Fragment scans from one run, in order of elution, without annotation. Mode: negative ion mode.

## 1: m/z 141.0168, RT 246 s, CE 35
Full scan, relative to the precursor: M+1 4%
mass_to_charge = [59.014];
RelativeIntensity = [1.00];

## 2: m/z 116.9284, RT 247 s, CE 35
mass_to_charge = [73.029, 99.008, 99.925, 116.928];
RelativeIntensity = [1.00, 0.07, 0.05, 0.04];

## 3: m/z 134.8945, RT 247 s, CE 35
mass_to_charge = [59.013, 99.925, 107.036, 107.050, 134.894];
RelativeIntensity = [0.12, 0.37, 0.08, 0.10, 1.00];

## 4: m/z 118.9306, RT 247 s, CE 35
mass_to_charge = [59.014];
RelativeIntensity = [1.00];

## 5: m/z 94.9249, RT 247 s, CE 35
mass_to_charge = [50.608, 57.128, 63.288, 63.721, 65.908, 70.219, 71.482, 72.735, 73.010];
RelativeIntensity = [0.87, 0.83, 0.83, 0.84, 0.88, 0.90, 0.90, 1.00, 0.84];

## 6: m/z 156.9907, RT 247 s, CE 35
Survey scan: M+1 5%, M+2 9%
mass_to_charge = [59.014];
RelativeIntensity = [1.00];

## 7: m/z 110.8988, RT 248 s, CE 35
mass_to_charge = [51.394, 52.742, 60.167, 89.997, 100.955, 108.616];
RelativeIntensity = [0.96, 0.76, 0.81, 0.94, 1.00, 0.82];

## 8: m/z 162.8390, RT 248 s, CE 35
mass_to_charge = [59.051, 61.988, 63.085, 63.966, 75.890, 88.022, 88.895, 162.839];
RelativeIntensity = [0.30, 1.00, 0.27, 0.33, 0.34, 0.31, 0.30, 0.96];

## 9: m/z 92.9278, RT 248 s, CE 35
mass_to_charge = [56.043, 65.014, 67.101, 79.870, 81.965];
RelativeIntensity = [0.59, 1.00, 0.52, 0.51, 0.58];

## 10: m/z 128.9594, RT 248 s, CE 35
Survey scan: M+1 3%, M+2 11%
mass_to_charge = [58.219, 65.756, 66.432, 94.098, 95.190, 98.893];
RelativeIntensity = [0.92, 0.96, 1.00, 0.87, 0.86, 0.97];

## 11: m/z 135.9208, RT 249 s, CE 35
mass_to_charge = [59.888, 61.988, 107.050, 110.976, 117.861];
RelativeIntensity = [0.11, 1.00, 0.14, 0.13, 0.10];

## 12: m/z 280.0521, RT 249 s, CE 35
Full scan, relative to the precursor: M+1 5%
mass_to_charge = [56.007, 96.972, 108.901, 127.870, 150.000, 192.220];
RelativeIntensity = [0.38, 0.38, 1.00, 0.63, 0.49, 0.42];

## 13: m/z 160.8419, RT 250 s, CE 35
mass_to_charge = [59.013, 61.019, 80.060, 116.928, 160.842];
RelativeIntensity = [0.40, 0.17, 0.18, 0.29, 1.00];

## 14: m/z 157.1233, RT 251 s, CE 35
mass_to_charge = [59.014];
RelativeIntensity = [1.00];

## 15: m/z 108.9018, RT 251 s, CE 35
mass_to_charge = [50.897, 54.533, 66.503, 76.739, 76.813, 77.449, 79.430, 87.973];
RelativeIntensity = [0.89, 0.86, 0.79, 1.00, 0.84, 0.82, 0.87, 0.90];

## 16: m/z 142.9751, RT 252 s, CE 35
mass_to_charge = [59.014];
RelativeIntensity = [1.00];

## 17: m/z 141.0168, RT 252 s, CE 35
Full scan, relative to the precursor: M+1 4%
mass_to_charge = [59.014];
RelativeIntensity = [1.00];

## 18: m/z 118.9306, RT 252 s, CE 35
mass_to_charge = [59.014];
RelativeIntensity = [1.00];

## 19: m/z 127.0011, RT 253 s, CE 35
mass_to_charge = [51.400, 59.014, 61.694, 64.532, 65.698, 79.260, 88.554, 94.080, 101.503];
RelativeIntensity = [0.08, 1.00, 0.07, 0.07, 0.08, 0.07, 0.07, 0.08, 0.09];

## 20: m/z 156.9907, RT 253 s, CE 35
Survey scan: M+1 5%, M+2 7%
mass_to_charge = [59.014];
RelativeIntensity = [1.00];

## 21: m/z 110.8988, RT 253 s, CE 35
mass_to_charge = [51.539, 52.620, 60.123, 60.140, 68.704, 71.905, 76.558, 76.624, 77.159, 82.760, 83.569];
RelativeIntensity = [0.84, 0.76, 1.00, 0.86, 0.99, 0.82, 0.82, 1.00, 0.78, 0.94, 0.98];

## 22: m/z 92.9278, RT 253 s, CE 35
mass_to_charge = [55.505, 59.013, 64.641, 65.014];
RelativeIntensity = [0.57, 0.81, 0.50, 1.00];

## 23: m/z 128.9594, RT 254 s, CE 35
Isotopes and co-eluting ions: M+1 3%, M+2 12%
mass_to_charge = [71.269, 75.412, 112.710, 113.799, 121.196, 123.141];
RelativeIntensity = [0.80, 0.88, 0.76, 0.77, 1.00, 0.88];

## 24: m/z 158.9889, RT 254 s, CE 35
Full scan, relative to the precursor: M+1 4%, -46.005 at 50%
mass_to_charge = [55.182, 59.014, 60.017, 61.018, 104.560, 104.623, 122.759, 144.282];
RelativeIntensity = [0.02, 1.00, 0.03, 0.04, 0.02, 0.02, 0.02, 0.02];

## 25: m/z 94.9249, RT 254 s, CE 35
mass_to_charge = [51.197, 51.211, 53.452, 58.119, 67.893, 70.424, 71.962, 80.070, 80.469];
RelativeIntensity = [0.96, 0.96, 0.87, 0.88, 0.84, 1.00, 0.89, 0.84, 0.98];

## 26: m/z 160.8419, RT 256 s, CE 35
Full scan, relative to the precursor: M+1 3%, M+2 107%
mass_to_charge = [55.908, 59.013, 116.928, 142.973, 160.842];
RelativeIntensity = [0.24, 0.37, 0.39, 0.25, 1.00];

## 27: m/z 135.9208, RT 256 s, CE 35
mass_to_charge = [51.588, 58.135, 60.798, 61.988, 93.633, 99.925];
RelativeIntensity = [0.11, 0.12, 0.11, 1.00, 0.11, 0.16];

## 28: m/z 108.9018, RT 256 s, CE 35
mass_to_charge = [52.917, 108.902];
RelativeIntensity = [0.51, 1.00];

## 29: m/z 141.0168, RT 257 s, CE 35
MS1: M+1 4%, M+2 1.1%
mass_to_charge = [59.014];
RelativeIntensity = [1.00];

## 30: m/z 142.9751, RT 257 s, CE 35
mass_to_charge = [59.014];
RelativeIntensity = [1.00];

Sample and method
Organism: Vibrio cholerae
MS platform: Thermo Fusion Orbitrap
Strain: N16961 background
Material: bacterial cells
Method: hilic neg
Dataset: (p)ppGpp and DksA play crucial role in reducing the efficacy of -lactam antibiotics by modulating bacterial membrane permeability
